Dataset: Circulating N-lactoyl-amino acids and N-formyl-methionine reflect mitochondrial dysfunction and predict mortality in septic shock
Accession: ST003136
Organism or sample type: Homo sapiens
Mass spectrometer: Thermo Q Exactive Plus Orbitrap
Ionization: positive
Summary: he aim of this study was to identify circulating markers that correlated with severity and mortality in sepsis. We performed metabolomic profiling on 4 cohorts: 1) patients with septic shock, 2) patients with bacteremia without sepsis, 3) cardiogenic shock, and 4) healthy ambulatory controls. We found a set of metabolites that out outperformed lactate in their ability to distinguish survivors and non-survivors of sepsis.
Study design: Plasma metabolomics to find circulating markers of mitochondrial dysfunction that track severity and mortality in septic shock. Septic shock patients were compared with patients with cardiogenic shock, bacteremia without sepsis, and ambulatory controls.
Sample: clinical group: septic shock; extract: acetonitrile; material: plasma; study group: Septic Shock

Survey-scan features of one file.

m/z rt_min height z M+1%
353.084 4.80 9.5e5 1 17
224.113 4.80 8.2e5 - -
372.066 4.80 7.8e5 - -
219.097 4.80 5.9e5 - -
118.065 4.80 5.0e5 - -
721.143 4.80 4.6e5 - -
72.081 4.80 4.5e5 - -
512.176 4.80 4.2e5 - -
121.065 4.80 3.2e5 - -
168.044 4.80 2.7e5 - -
201.159 4.80 2.4e5 - -
286.128 4.80 2.4e5 - -
134.060 4.80 2.0e5 - -
107.049 4.80 1.9e5 - -
251.196 4.80 1.2e5 - -
311.074 4.80 1.1e5 - -
205.097 4.80 9.1e4 - -
326.087 4.80 8.8e4 - -
172.096 4.80 7.0e4 - -
348.128 4.82 9.5e5 1 14
148.097 4.82 8.6e5 - -
137.060 4.82 5.5e5 - -
388.135 4.82 2.9e5 - -
167.037 4.82 1.4e5 - -
406.116 4.82 1.3e5 - -
332.189 4.82 1.1e5 - -
206.102 4.82 1.0e5 - -
677.179 4.84 6.6e5 1 33
88.076 4.84 3.9e5 - -
442.185 4.84 2.9e5 - -
477.153 4.84 2.5e5 - -
191.103 4.84 1.4e5 - -
459.197 4.84 1.0e5 - -
181.053 4.84 6.4e4 - -
115.069 4.84 6.3e4 - -
171.076 4.86 1.1e6 - -
119.016 4.86 1.1e6 - -
485.162 4.86 1.1e6 1 20
129.066 4.86 8.1e5 - -
180.088 4.86 7.1e5 - -
